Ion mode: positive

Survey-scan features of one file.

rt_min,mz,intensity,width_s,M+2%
0.70,151.036,1.2e2,5,-
0.70,414.880,1.2e2,3,-
0.70,644.859,1.0e2,3,-
0.70,525.899,9.0e1,4,-
0.71,109.999,7.9e2,5,-
0.71,223.986,5.5e2,4,-
0.71,640.877,5.4e2,3,-
0.71,182.959,5.1e2,4,-
0.71,638.878,4.2e2,4,-
0.71,639.878,3.8e2,4,-
0.71,200.971,3.8e2,4,-
0.71,641.874,3.8e2,4,-
0.71,111.008,3.6e2,4,-
0.71,112.005,3.4e2,4,-
0.71,642.874,3.1e2,4,-
0.71,382.924,2.8e2,4,-
0.71,671.832,2.3e2,4,-
0.71,225.985,2.3e2,4,-
0.71,213.915,2.2e2,4,-
0.71,384.923,2.2e2,4,-
0.71,224.990,2.1e2,4,-
0.71,268.947,2.0e2,4,-
0.71,669.832,2.0e2,4,-
0.71,140.962,1.9e2,4,-
0.71,184.960,1.9e2,4,-
0.71,670.833,1.8e2,3,-
0.71,254.941,1.8e2,4,-
0.71,114.988,1.8e2,4,-
0.71,672.831,1.7e2,3,-
0.71,128.021,1.5e2,5,-
0.71,201.974,1.4e2,3,-
0.71,410.921,1.3e2,4,-
0.71,385.916,1.1e2,3,-
0.71,526.898,1.1e2,3,-
0.71,612.883,1.1e2,4,-
0.71,524.901,1.1e2,4,-
0.71,415.876,1.1e2,3,-
0.71,269.948,1.0e2,4,-
0.71,610.881,9.6e1,4,-
0.71,611.882,8.7e1,3,-
0.72,183.963,1.7e2,4,-
0.72,383.923,1.7e2,4,-
0.72,202.970,1.5e2,4,-
0.72,128.019,1.4e2,4,-
0.72,412.918,1.0e2,4,-
0.72,673.824,9.9e1,3,-
0.72,527.884,9.6e1,4,-
0.72,299.898,9.1e1,3,-
0.73,413.880,1.7e2,4,-
0.77,542.725,7.1e2,3,-
0.77,526.752,2.9e2,3,-
0.77,442.791,2.7e2,2,-
0.77,528.749,1.7e2,2,-
0.78,458.765,5.7e2,3,-
0.78,274.872,3.4e2,3,-
0.78,460.764,2.6e2,3,-
0.78,190.913,1.1e2,3,-
0.79,290.843,2.7e3,3,34
0.79,206.880,1.7e3,3,-
0.79,632.644,3.8e2,3,-
0.79,716.605,3.3e2,4,-
0.79,464.724,2.8e2,3,-
0.79,294.844,1.3e2,3,-
0.79,618.669,1.2e2,3,-
0.79,122.922,1.1e3,4,-
0.79,208.884,5.4e2,3,-
0.79,548.686,2.7e2,2,-
0.79,806.533,2.4e2,2,-
0.79,124.923,2.3e2,3,-
0.79,550.684,1.4e2,2,-
0.79,1058.418,1.1e2,3,-
0.79,980.441,9.6e1,2,-
0.79,882.490,9.0e1,2,-
0.80,622.628,1.6e2,3,-
0.81,112.896,6.0e2,2,-
0.82,204.870,1.7e2,2,-
0.83,104.100,6.3e2,3,-
0.83,185.032,4.1e2,2,-
0.83,175.117,2.1e2,2,-
0.83,171.017,1.7e2,2,-
0.83,166.914,1.1e2,2,-
0.84,680.664,9.2e1,2,-
0.84,105.109,8.9e1,3,-
0.85,310.822,1.9e2,4,-
0.85,305.136,1.0e2,4,-
0.85,148.056,6.9e2,3,-
0.85,130.046,4.7e2,4,-
0.85,258.108,2.2e2,3,-
0.85,102.053,1.6e2,3,-
0.86,215.018,2.9e2,4,-
0.86,104.070,2.3e2,3,-
0.87,147.075,2.5e2,4,-
0.87,219.026,2.1e2,6,-
0.89,439.141,1.0e2,3,-
0.90,455.110,1.0e3,3,-
0.90,295.062,1.5e2,2,-
0.92,490.173,3.2e2,4,-
0.92,783.206,1.4e2,3,-
0.92,161.091,1.3e2,3,-
0.92,476.161,1.1e2,3,-
0.93,348.065,1.1e3,2,-
0.93,543.125,9.8e2,3,15
0.93,325.109,5.1e2,2,-
0.93,335.061,4.5e2,2,-
0.93,276.117,3.9e2,3,-
0.93,116.068,3.3e2,3,-
0.93,343.120,2.8e2,2,-
0.93,127.038,2.4e2,3,-
0.93,503.202,1.6e2,3,-
0.93,145.049,1.4e2,3,-
0.93,123.054,1.4e2,3,-
0.93,325.037,1.3e2,3,-
0.93,706.177,1.2e2,2,-
0.93,685.233,1.2e2,2,-
0.93,307.081,1.1e2,4,-
0.93,649.181,1.1e2,2,-
0.93,361.131,9.3e1,2,-
0.94,381.062,3.8e3,9,-
0.94,263.013,5.0e2,12,13
0.94,1065.304,2.6e2,3,-
0.94,484.114,2.0e2,3,-
0.94,707.211,1.7e2,3,-
0.94,1407.418,1.7e2,3,-
0.94,279.044,1.3e2,5,-
0.94,136.060,9.8e1,2,-
0.94,664.197,8.9e1,3,-
0.95,382.072,1.2e3,5,-
0.95,383.073,9.5e2,6,-
0.95,723.190,6.7e2,4,19
0.95,365.100,6.1e2,5,-
0.95,613.159,1.4e2,4,24
0.95,643.164,1.1e2,3,-
0.96,460.198,5.5e2,3,-
0.96,1543.351,1.0e2,2,-
0.96,797.125,8.7e1,5,-
0.96,118.084,4.2e2,4,-
0.96,277.030,2.0e2,8,-
0.96,859.115,1.9e2,6,29
0.97,517.001,2.6e2,7,-
0.98,242.988,2.9e2,3,-
1.33,118.084,3.1e2,4,-
1.33,484.114,2.5e2,3,-
1.34,348.062,1.0e3,4,-
1.34,364.062,1.3e2,2,-
1.34,277.029,1.1e2,4,-
1.35,185.007,1.5e2,4,-
1.42,133.031,1.1e2,6,-
1.44,150.057,1.6e2,6,-
1.50,242.988,1.5e2,4,-
1.50,169.011,1.2e2,4,-
1.50,227.015,8.8e1,4,-
1.52,393.980,2.1e2,4,-
1.52,437.970,1.8e2,4,-
1.52,438.978,1.6e2,4,-
1.53,129.017,1.9e2,5,-
1.53,139.002,1.8e2,5,-
1.53,215.014,1.1e2,6,-
1.56,337.086,1.2e2,5,-
1.82,322.081,4.8e2,3,-
1.82,130.050,1.0e2,4,-
1.83,330.057,2.1e2,5,-
1.83,514.126,1.2e2,3,-
1.84,332.131,4.6e2,3,-
1.86,229.154,9.5e1,7,-
1.88,166.058,8.8e1,5,-
1.89,613.153,1.1e3,3,13
1.89,182.075,7.6e2,3,-
1.89,165.051,5.9e2,5,-
1.89,123.043,1.2e2,5,-
1.89,666.068,1.0e2,3,-
1.89,355.070,9.4e1,4,-
1.89,307.075,5.3e2,4,-
1.89,136.073,3.4e2,5,-
1.89,484.110,2.0e2,3,-
1.89,147.043,1.4e2,5,-
1.89,308.081,1.4e2,4,-
1.89,183.083,1.4e2,5,-
1.89,355.077,1.2e2,6,-
1.89,101.023,8.7e1,5,-
1.90,346.051,2.2e2,3,-
1.96,348.066,3.5e2,4,-
1.98,132.096,6.0e2,7,-
1.99,269.106,4.1e2,4,-
1.99,136.060,3.6e2,4,-
2.05,284.098,8.6e1,3,-
2.05,132.092,7.2e2,2,-
2.05,133.104,1.3e2,4,-
2.05,152.056,1.0e2,4,-
2.11,346.111,1.3e2,3,-
2.13,334.158,1.8e2,4,-
2.16,229.152,1.5e2,6,-
2.17,229.154,1.5e2,4,-
2.19,261.143,1.0e2,3,-
2.43,305.118,1.3e2,4,-
2.47,247.127,1.8e2,3,-
2.55,120.069,8.6e2,2,-
2.55,167.089,3.8e2,4,-
2.55,121.083,3.3e2,4,-
2.55,131.048,1.7e2,3,-
2.55,103.053,1.0e2,3,-
2.55,549.151,9.5e1,3,-
2.55,120.402,9.1e1,2,-
2.59,745.363,1.0e2,6,-
2.66,203.138,1.1e2,3,-
2.68,281.149,1.8e2,3,-
2.71,220.114,5.2e2,2,-
2.71,308.087,9.4e1,3,-
2.71,404.145,1.4e2,3,-
2.71,221.122,9.1e1,3,-
2.73,219.132,2.4e2,2,-
2.77,308.087,1.0e2,3,-
2.78,404.147,1.5e2,3,-
2.85,219.049,1.3e2,4,-
2.85,259.042,1.3e2,3,-
2.86,203.138,1.6e2,3,-
2.86,233.148,1.2e2,3,-
2.93,474.167,9.8e2,3,-
2.93,319.135,2.1e2,3,-
2.93,243.133,8.9e1,4,-
3.05,501.121,2.2e2,3,-
3.10,235.144,1.3e2,3,-
3.10,229.153,1.0e2,8,-
3.13,265.155,1.1e2,4,-
3.14,448.186,1.3e3,3,5
3.20,206.100,1.1e2,3,-
3.21,189.072,2.4e2,3,-
3.21,593.193,1.2e2,3,-
3.24,307.167,2.1e2,3,-
3.26,561.236,4.0e2,3,7
3.30,359.227,1.6e2,2,-
3.30,338.088,1.1e2,2,-
3.34,261.143,1.1e2,3,49
3.41,599.159,9.0e1,4,-
3.46,787.224,1.3e2,3,-
3.51,611.157,3.0e2,3,-
3.55,347.128,4.3e2,3,-
3.55,457.109,9.2e1,4,-
3.59,295.125,1.1e2,3,-
3.60,582.149,3.7e3,3,6
3.60,1161.290,6.7e2,2,-
3.60,563.134,2.8e2,3,9
3.60,1741.429,2.4e2,3,-
3.60,603.127,1.7e2,5,-
3.60,613.130,1.3e2,5,-
3.60,1214.200,1.2e2,3,-
3.60,1743.435,1.1e2,3,-
3.60,1183.272,9.8e1,3,-
3.61,580.135,2.4e2,3,-
3.62,579.132,1.5e2,4,-
3.62,608.104,9.6e1,3,-
3.62,436.168,9.1e1,7,-
3.64,438.187,1.2e2,3,-
3.67,449.105,2.4e2,3,-
3.67,467.116,2.0e2,5,-
3.73,437.198,8.6e1,2,-
3.77,408.176,2.1e2,4,-
3.78,595.162,4.3e2,3,-
3.78,265.155,1.3e2,3,-
3.81,584.157,2.3e2,5,-
3.81,1741.436,1.4e2,2,-
3.81,1183.263,1.2e2,2,-
3.81,580.138,2.4e2,7,-
3.81,603.129,2.0e2,6,-
3.81,579.132,1.4e2,6,-
3.84,406.161,1.9e2,11,-
3.85,408.177,2.7e2,3,-
3.85,1214.187,9.0e1,4,-
3.86,581.124,6.6e3,5,-
3.86,582.150,3.4e3,7,7
3.86,1161.288,4.7e2,3,27
3.86,608.102,9.3e1,5,-
3.86,245.184,2.2e2,3,-
3.86,613.140,1.9e2,7,-
3.86,1741.432,1.8e2,3,-
3.86,564.141,9.9e1,7,-
3.86,634.062,9.3e1,3,-
3.87,1726.427,1.1e2,2,-
3.87,422.159,1.1e2,3,-
3.88,1146.299,1.7e2,2,-
3.88,1710.440,8.8e1,2,-
3.89,566.154,3.5e3,3,-
3.89,547.140,3.5e2,3,-
3.90,568.161,2.1e2,3,-
3.90,233.082,9.7e1,3,-
3.92,612.160,5.8e3,3,10
3.92,612.729,2.4e2,2,-
3.92,1832.452,1.6e2,3,-
3.92,1243.284,1.2e2,3,-
3.92,614.639,1.1e2,3,-
3.93,449.103,5.5e2,3,-
3.93,1221.307,5.1e2,3,25
3.93,610.149,3.3e2,4,-
3.93,609.138,2.1e2,3,-
3.93,643.148,1.8e2,5,-
3.93,1274.224,1.5e2,3,-
3.93,611.744,1.1e2,3,-
3.94,633.142,1.9e2,4,-
3.94,664.069,1.7e2,4,-
3.94,665.077,1.5e2,4,-
3.95,515.134,1.6e2,3,-
3.97,757.210,1.6e2,4,-
4.00,595.160,1.1e3,3,9
4.01,337.055,1.4e2,5,-
4.03,652.801,1.9e2,3,-
4.06,566.152,2.7e3,3,7
4.06,245.184,2.8e2,3,-
4.06,547.141,2.4e2,3,10
4.06,587.131,1.8e2,5,-
4.08,727.196,2.0e2,5,-
4.08,340.067,1.1e3,2,-
4.08,341.080,2.9e2,3,-
4.08,730.042,2.5e2,3,-
4.08,677.130,1.5e2,2,-
4.08,1069.114,1.5e2,3,25
4.08,1406.165,1.3e2,2,-
4.08,699.110,1.2e2,2,-
4.08,437.990,1.1e2,3,-
4.09,787.224,1.5e2,3,-
4.09,434.014,8.6e1,4,59
4.12,450.105,1.3e3,3,-
4.12,448.097,2.3e2,3,-
4.12,471.089,1.0e2,3,-
4.16,566.153,4.0e3,4,6
4.16,547.140,5.0e2,4,-
4.16,587.135,2.5e2,5,-
4.16,1129.298,2.3e2,3,-
4.16,1151.273,2.0e2,3,25
4.16,1693.450,1.8e2,3,-
4.16,1182.217,1.1e2,3,-
4.23,757.213,9.7e1,5,-
4.24,611.160,1.0e2,3,-
4.25,237.189,1.1e2,4,-
4.28,618.150,9.1e1,5,-
4.29,596.162,6.3e3,4,9
4.29,433.108,8.6e2,3,7
4.29,597.403,2.8e2,3,-
4.29,1242.228,2.1e2,4,48
4.29,1211.296,2.0e2,3,33
4.29,598.389,1.9e2,2,-
4.29,595.738,1.7e2,2,-
4.29,1783.480,1.3e2,3,-
4.29,598.586,1.1e2,4,-
4.30,648.076,1.9e2,4,-
4.30,597.716,1.4e2,4,-
4.30,617.145,2.7e2,6,-
4.30,649.080,1.6e2,4,-
4.34,480.217,8.5e2,3,-
4.38,395.093,1.5e2,2,-
4.39,758.195,4.0e3,3,8
4.39,565.151,5.0e2,3,-
4.39,779.177,1.7e2,3,-
4.39,179.069,1.4e2,3,-
4.39,1513.384,9.5e1,3,-
4.41,625.133,9.6e3,2,-
4.41,787.203,5.6e3,3,13
4.42,627.179,2.4e3,3,8
4.42,463.119,4.8e2,3,-
4.42,482.233,4.5e2,3,-
4.42,627.970,2.5e2,2,-
4.42,627.770,1.8e2,4,-
4.42,625.764,1.6e2,2,-
4.42,1411.369,1.5e2,2,-
4.42,1271.324,1.3e2,3,43
4.42,1249.341,9.6e1,3,-
4.42,819.194,8.8e1,2,-
4.43,678.084,1.7e2,4,-
4.43,1302.253,1.3e2,3,49
4.44,647.155,2.4e2,5,-
4.44,681.132,1.3e2,5,-
4.44,679.092,1.2e2,5,-
4.47,480.218,6.7e2,3,-
4.51,483.238,9.9e1,4,-
4.52,801.217,1.2e2,3,-
4.52,683.140,1.1e3,3,9
4.52,653.132,1.4e2,3,-
4.54,279.170,1.4e2,2,-
4.54,579.164,1.2e2,4,-
4.56,433.107,9.6e2,3,6
4.58,757.193,2.6e2,4,-
4.58,609.181,1.2e2,3,-
4.59,787.205,2.2e2,3,-
4.62,581.143,1.6e2,3,-
4.63,347.165,2.5e2,3,-
4.63,339.067,4.6e2,2,-
4.65,503.186,9.2e2,3,-
4.65,311.127,2.6e2,4,-
4.65,543.179,1.6e2,3,-
4.65,538.225,1.4e2,3,-
4.65,669.166,1.0e2,4,-
4.66,757.192,7.1e2,3,14
4.66,341.135,2.4e2,3,-
4.66,593.147,2.3e2,4,-
4.66,323.125,2.0e2,4,-
4.66,520.192,9.3e1,4,-
4.67,609.180,1.3e2,4,-
4.68,787.204,2.7e2,4,18
4.69,147.044,1.5e2,3,-
4.72,463.117,1.3e3,3,-
4.74,449.103,6.2e2,3,-
4.74,339.070,2.2e2,3,-
